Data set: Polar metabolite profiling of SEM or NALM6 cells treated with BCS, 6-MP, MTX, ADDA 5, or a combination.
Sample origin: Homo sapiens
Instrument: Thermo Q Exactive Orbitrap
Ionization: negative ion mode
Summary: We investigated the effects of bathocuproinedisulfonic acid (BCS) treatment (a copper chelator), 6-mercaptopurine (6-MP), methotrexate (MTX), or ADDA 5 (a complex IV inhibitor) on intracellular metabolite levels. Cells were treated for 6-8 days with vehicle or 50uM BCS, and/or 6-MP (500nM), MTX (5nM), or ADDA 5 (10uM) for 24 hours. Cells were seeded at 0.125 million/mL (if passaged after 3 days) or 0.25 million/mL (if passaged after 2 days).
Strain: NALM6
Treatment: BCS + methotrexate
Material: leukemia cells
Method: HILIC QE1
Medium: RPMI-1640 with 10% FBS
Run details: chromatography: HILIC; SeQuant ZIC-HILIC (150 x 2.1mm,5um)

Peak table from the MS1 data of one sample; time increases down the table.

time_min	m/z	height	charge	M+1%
8.19	208.986	2.8e6	-	-
8.19	327.048	2.5e6	1	14
8.19	331.072	2.4e6	-	-
8.19	353.993	2.2e6	1	11
8.19	396.961	2.2e6	-	-
8.19	131.046	2.1e6	-	-
8.19	375.003	1.9e6	1	12
8.19	189.004	1.2e6	-	-
8.19	389.014	1.2e6	-	-
8.19	169.014	1.1e6	-	-
8.19	245.031	9.7e5	-	-
8.19	292.068	7.9e5	-	-
8.19	406.009	7.6e5	-	-
8.19	233.030	7.5e5	-	-
8.19	255.063	6.9e5	-	-
8.19	337.090	6.8e5	1	5
8.19	231.062	6.8e5	-	-
8.19	393.014	6.7e5	-	-
8.19	126.020	6.4e5	-	-
8.19	432.062	6.3e5	-	-
8.19	263.002	5.1e5	-	-
8.19	254.992	5.0e5	-	-
8.19	291.975	4.4e5	-	-
8.19	276.988	4.0e5	-	-
8.19	249.026	3.9e5	-	-
8.19	231.051	3.5e5	-	-
8.24	211.002	2.6e6	-	-
8.24	88.004	1.9e6	-	-
8.24	102.056	1.2e6	-	-
8.24	85.004	8.3e5	-	-
8.24	98.025	5.8e5	-	-
8.24	82.030	4.1e5	-	-
8.27	306.986	4.7e6	-	-
8.27	257.982	4.1e6	1	17
8.27	124.007	3.8e6	-	-
8.27	261.073	3.5e6	-	-
8.27	331.073	2.7e6	-	-
8.27	321.047	2.4e6	-	-
8.27	247.046	2.3e6	-	-
8.27	303.466	1.6e6	-	-
8.27	353.062	1.3e6	-	-
8.27	212.999	1.2e6	-	-
8.27	409.099	1.2e6	-	-
8.27	146.018	1.1e6	-	-
8.27	292.068	1.1e6	-	-
8.27	245.031	8.5e5	-	-
8.27	137.036	7.8e5	-	-
8.27	142.015	5.6e5	-	-
8.27	74.025	5.6e5	-	-
8.27	244.059	5.6e5	-	-
8.27	536.129	5.4e5	1	7
8.27	129.031	4.6e5	-	-
8.27	86.025	4.6e5	-	-
8.27	231.062	4.3e5	-	-
8.27	348.058	4.2e5	-	-
8.27	114.020	4.1e5	-	-
8.27	111.020	3.8e5	-	-
8.27	102.020	3.7e5	-	-
8.27	249.026	3.5e5	-	-
8.27	375.016	3.5e5	-	-
8.29	222.044	5.0e5	-	-
8.32	358.091	9.5e5	-	-
8.32	167.989	7.6e5	-	-
8.32	137.025	5.8e5	-	-
8.32	338.073	5.5e5	-	-
8.32	235.046	5.4e5	-	-
8.32	489.070	5.1e5	-	-
8.32	313.998	4.7e5	-	-
8.32	551.071	4.4e5	-	-
8.32	287.041	4.0e5	-	-
8.32	274.057	3.8e5	-	-
8.32	421.062	3.8e5	-	-
8.32	360.094	3.5e5	-	-
8.37	154.999	6.6e6	-	-
8.37	257.982	5.0e6	1	18
8.37	306.986	5.0e6	-	-
8.37	305.052	4.1e6	-	-
8.37	247.046	4.0e6	1	6
8.37	96.970	3.8e6	-	-
8.37	321.047	3.2e6	-	-
8.37	249.062	3.2e6	1	12
8.37	229.977	2.5e6	1	9
8.37	190.036	2.5e6	-	-
8.37	152.060	1.9e6	-	-
8.37	161.010	1.6e6	-	-
8.37	390.082	1.4e6	1	37
8.37	344.060	1.4e6	-	-
8.37	550.119	1.3e6	1	13
8.37	244.059	1.2e6	-	-
8.37	292.068	1.2e6	1	13
8.37	141.020	1.0e6	-	-
8.37	130.015	1.0e6	-	-
8.37	253.003	9.0e5	-	-
8.37	126.020	8.7e5	-	-
8.37	131.046	8.7e5	-	-
8.37	133.014	8.2e5	-	-
8.37	265.057	7.4e5	-	-
8.37	245.031	7.0e5	-	-
8.37	212.999	6.8e5	-	-
8.37	291.073	6.7e5	-	-
8.37	327.034	6.1e5	-	-
8.37	259.046	5.5e5	-	-
8.37	86.025	5.2e5	-	-
8.37	114.020	5.0e5	-	-
8.37	291.975	4.8e5	-	-
8.37	102.028	4.8e5	-	-
8.37	295.068	4.7e5	-	-
8.37	214.985	4.5e5	-	-
8.37	334.076	4.4e5	-	-
8.37	319.079	4.2e5	-	-
8.37	394.053	4.1e5	-	-
8.37	392.065	4.1e5	-	-
8.37	229.036	4.0e5	-	-
8.37	461.076	3.8e5	-	-
8.37	332.076	3.7e5	-	-
8.37	303.036	3.6e5	-	-
8.37	263.041	3.4e5	-	-
8.40	85.030	3.5e6	-	-
8.40	104.035	2.4e6	-	-
8.40	148.033	1.2e6	-	-
8.40	129.031	7.1e5	-	-
8.40	110.991	5.8e5	-	-
8.40	123.009	4.4e5	-	-
8.40	144.030	3.8e5	-	-
8.40	199.991	3.7e5	-	-
8.43	257.982	4.9e6	-	-
8.43	373.040	4.6e6	-	-
8.43	385.063	4.4e6	1	13
8.43	374.042	3.0e6	-	-
8.43	331.072	2.7e6	-	-
8.43	406.009	2.7e6	1	14
8.43	199.983	2.4e6	-	-
8.43	74.025	2.4e6	-	-
8.43	323.063	2.3e6	-	-
8.43	573.031	2.3e6	1	23
8.43	393.049	2.3e6	-	-
8.43	229.977	2.3e6	-	-
8.43	80.965	1.6e6	-	-
8.43	197.003	1.2e6	-	-
8.43	100.041	1.1e6	-	-
8.43	152.989	1.0e6	-	-
8.43	255.233	9.4e5	-	-
8.43	137.036	9.2e5	-	-
8.43	185.987	8.2e5	-	-
8.43	259.985	8.0e5	-	-
8.43	98.025	7.3e5	-	-
8.43	389.034	6.8e5	-	-
8.43	259.978	5.3e5	-	-
8.43	251.041	5.2e5	-	-
8.43	183.007	5.1e5	-	-
8.43	102.020	5.0e5	-	-
8.43	291.009	4.9e5	-	-
8.43	405.068	4.6e5	-	-
8.43	83.025	4.6e5	-	-
8.43	233.031	4.2e5	-	-
8.43	322.050	4.2e5	-	-
8.43	390.049	4.0e5	-	-
8.51	306.986	5.6e6	-	-
8.51	257.982	5.1e6	-	-
8.51	169.992	4.9e6	-	-
8.51	396.999	4.6e6	1	13
8.51	123.999	4.0e6	-	-
8.51	106.996	3.4e6	-	-
8.51	155.993	3.1e6	-	-
8.51	261.073	2.8e6	1	8
8.51	305.052	2.6e6	-	-
8.51	321.047	2.4e6	-	-
8.51	331.072	2.1e6	1	15
8.51	323.062	2.0e6	1	14
8.51	366.068	1.5e6	1	19
8.51	294.084	1.3e6	1	3
8.51	432.081	1.1e6	-	-
8.51	249.062	1.0e6	-	-
8.51	525.038	1.0e6	1	20
8.51	262.018	1.0e6	1	3
8.51	413.067	1.0e6	-	-
8.51	589.027	9.9e5	1	18
8.51	686.122	9.1e5	1	16
8.51	174.041	9.0e5	-	-
8.51	255.233	9.0e5	-	-
8.51	339.058	7.3e5	1	24
8.51	427.054	7.0e5	1	7
8.51	300.049	6.3e5	-	-
8.51	261.062	6.0e5	-	-
8.51	392.053	5.7e5	-	-
8.51	291.975	5.6e5	-	-
8.51	308.024	5.6e5	-	-
8.51	262.057	5.6e5	-	-
8.51	361.023	5.3e5	-	-
8.51	272.089	4.7e5	-	-
8.51	135.057	4.7e5	-	-
8.51	122.991	4.2e5	-	-
8.51	477.070	4.2e5	-	-
8.51	473.081	4.1e5	1	15
8.51	276.073	3.9e5	-	-
8.51	319.079	3.7e5	-	-
8.51	332.063	3.6e5	-	-
8.53	347.039	4.3e6	1	10
8.53	307.065	4.1e6	1	9
8.53	382.966	2.0e6	-	-
8.53	229.977	1.3e6	-	-
8.53	320.063	1.2e6	1	15
8.53	353.009	6.8e5	1	8
8.53	327.048	5.3e5	1	10
8.53	352.014	5.2e5	-	-
8.53	317.033	4.6e5	-	-
8.53	457.057	3.7e5	1	37
8.53	226.084	3.6e5	-	-
8.53	293.052	3.5e5	-	-
8.53	209.030	4.5e6	-	-
8.53	192.023	3.5e6	-	-
8.53	119.035	2.3e6	-	-
8.53	88.004	1.9e6	-	-
8.53	251.024	1.7e6	-	-
8.53	71.014	1.5e6	-	-
8.53	118.051	1.2e6	-	-
8.53	244.059	9.7e5	-	-
8.53	78.959	8.9e5	-	-
8.53	337.042	8.7e5	-	-
8.53	383.048	7.8e5	-	-
8.53	278.999	6.5e5	-	-
8.53	302.052	5.9e5	-	-
8.53	337.998	4.3e5	-	-
8.53	350.976	4.3e5	-	-
8.59	248.984	5.6e5	-	-
8.61	675.070	2.5e6	1	18
8.61	558.065	1.4e6	1	15
8.61	569.013	1.3e6	1	24
8.61	566.980	1.1e6	-	-
8.61	245.972	8.2e5	-	-
8.61	196.062	4.3e5	-	-
8.61	259.978	3.9e5	-	-
8.61	306.077	3.6e5	-	-
8.61	259.058	3.6e5	-	-
8.69	96.970	2.7e6	-	-
8.69	80.965	1.7e6	-	-
8.69	78.959	1.6e6	-	-
8.69	251.024	7.4e5	-	-
8.69	192.988	7.1e5	-	-
8.69	98.967	5.6e5	-	-
8.69	76.970	4.7e5	-	-
8.69	244.059	4.5e5	-	-
8.69	336.071	3.9e5	-	-
8.69	95.980	3.8e5	-	-
8.72	136.040	1.6e6	-	-
8.72	152.996	3.6e5	-	-
8.75	435.079	6.8e6	1	17
8.75	431.077	5.6e6	-	-
8.75	475.067	4.5e6	1	19
8.75	291.084	6.8e5	-	-
8.75	385.016	5.7e5	-	-
8.75	213.002	5.7e5	-	-
8.75	335.063	5.4e5	-	-
8.75	248.078	5.1e5	-	-
8.75	371.020	3.9e5	-	-
8.77	160.041	7.8e5	-	-
8.77	72.993	7.6e5	-	-
8.77	118.999	6.4e5	-	-
8.77	189.052	5.0e5	-	-
8.77	116.983	4.9e5	-	-
8.77	191.010	3.5e5	-	-
8.86	255.233	1.2e6	1	23
8.86	259.985	1.1e6	-	-
8.86	337.056	1.0e6	-	-
8.86	109.041	8.8e5	-	-
8.86	405.030	8.6e5	-	-
8.86	364.992	8.5e5	-	-
8.86	170.010	8.0e5	-	-
8.86	258.985	7.5e5	-	-
8.86	319.031	7.5e5	1	17
8.86	290.991	6.8e5	-	-
8.86	259.978	6.6e5	-	-
8.86	283.265	6.6e5	1	21
8.86	86.025	6.3e5	-	-
8.86	153.031	6.3e5	-	-
8.86	200.998	5.9e5	-	-
8.86	365.084	5.8e5	-	-
8.86	346.057	5.6e5	-	-
8.86	457.057	5.1e5	-	-
8.86	137.025	4.9e5	-	-
8.86	151.051	4.6e5	-	-
8.86	199.025	4.2e5	-	-
8.86	154.981	4.1e5	-	-
8.86	263.041	3.7e5	-	-
8.86	396.971	3.7e5	-	-
8.86	226.018	3.7e5	-	-
8.86	362.994	3.5e5	-	-
8.88	126.020	2.1e6	-	-
8.88	114.020	8.9e5	-	-
8.88	144.030	7.9e5	-	-
8.88	125.025	6.2e5	-	-
8.91	257.982	5.6e6	-	-
8.91	367.052	5.1e6	1	14
8.91	419.069	4.6e6	-	-
8.91	381.982	3.9e6	1	11
8.91	426.058	3.8e6	-	-
8.91	381.045	3.3e6	1	15
8.91	382.966	3.2e6	1	16
8.91	313.045	3.0e6	-	-
8.91	385.063	2.6e6	-	-
8.91	274.057	2.6e6	1	12
8.91	248.969	2.2e6	-	-
8.91	531.987	2.0e6	1	29
8.91	275.041	1.8e6	1	9
8.91	606.076	1.6e6	-	-
8.91	458.041	1.6e6	1	16
8.91	407.028	1.4e6	-	-
8.91	122.025	1.3e6	-	-
8.91	423.041	1.3e6	-	-
8.91	335.017	1.3e6	1	16
8.91	413.067	1.2e6	1	21
8.91	377.018	1.0e6	-	-
8.91	405.030	9.9e5	-	-
8.91	302.052	9.9e5	-	-
8.91	337.042	9.5e5	-	-
8.91	265.057	9.4e5	-	-
8.91	249.062	9.3e5	-	-
8.91	256.023	9.2e5	-	-
8.91	436.082	8.9e5	-	-
8.91	343.030	7.8e5	-	-
8.91	281.028	7.8e5	-	-
8.91	129.024	7.6e5	-	-
8.91	276.988	7.4e5	-	-
8.91	134.047	7.1e5	-	-
8.91	267.072	6.7e5	-	-
8.91	168.984	6.6e5	-	-
8.91	364.070	5.7e5	-	-
8.91	291.018	5.6e5	-	-
8.91	293.176	5.6e5	-	-
8.91	95.980	5.6e5	-	-
8.91	162.041	5.5e5	-	-
8.91	382.081	5.4e5	-	-
8.91	295.970	5.2e5	-	-
8.91	393.050	5.1e5	-	-
8.91	335.043	5.0e5	-	-
8.91	291.975	4.9e5	-	-
8.91	275.014	4.7e5	-	-
8.91	529.085	4.7e5	-	-
8.91	260.993	4.4e5	-	-
8.91	318.095	4.4e5	-	-
8.91	359.063	4.4e5	-	-
8.91	408.059	4.3e5	-	-
8.91	511.974	4.1e5	-	-
8.91	116.035	4.0e5	-	-
8.91	289.021	3.9e5	-	-
8.91	229.036	3.9e5	-	-
8.91	333.028	3.7e5	-	-
8.91	376.022	3.6e5	-	-
8.96	306.986	6.8e6	1	11
8.96	363.034	6.0e6	-	-
8.96	426.058	5.3e6	-	-
8.96	367.052	4.3e6	-	-
8.96	503.056	3.9e6	-	-
8.96	257.982	3.8e6	-	-
8.96	347.043	3.5e6	1	14
8.96	606.076	3.5e6	1	18
8.96	381.045	2.4e6	-	-
8.96	313.045	2.3e6	1	8
8.96	365.054	2.2e6	-	-
8.96	431.077	2.2e6	-	-
8.96	277.057	2.2e6	-	-
8.96	435.079	2.0e6	-	-
8.96	339.057	1.8e6	-	-
8.96	385.063	1.7e6	-	-
8.96	304.061	1.6e6	-	-
8.96	423.040	1.6e6	1	40
8.96	258.039	1.5e6	-	-
8.96	320.063	1.3e6	-	-
8.96	248.969	1.3e6	-	-
8.96	405.029	1.3e6	-	-
8.96	586.993	1.2e6	-	-
8.96	275.042	1.1e6	-	-
8.96	337.042	8.8e5	-	-
8.96	343.029	8.1e5	-	-
8.96	346.047	8.0e5	-	-
8.96	299.039	7.7e5	-	-
8.96	259.985	7.5e5	-	-
8.96	293.176	7.3e5	-	-
8.96	319.048	5.8e5	-	-
8.96	457.057	5.5e5	-	-
8.96	364.057	5.3e5	-	-
8.96	369.004	5.3e5	-	-
8.96	607.940	4.8e5	-	-
8.96	283.265	4.3e5	-	-
8.96	534.959	4.2e5	-	-
8.96	350.976	4.1e5	-	-
8.96	589.026	4.1e5	-	-
8.96	364.070	4.0e5	-	-
8.96	618.033	4.0e5	-	-
8.96	231.051	3.6e5	-	-
8.99	146.022	6.3e6	-	-
8.99	103.004	1.8e6	-	-
8.99	129.030	8.6e5	-	-
8.99	85.004	8.2e5	-	-
8.99	111.020	3.5e5	-	-
9.02	257.982	4.2e6	-	-
9.02	606.076	3.2e6	-	-
9.02	343.029	1.6e6	1	12
9.02	366.971	1.4e6	-	-
9.02	255.233	1.0e6	1	15
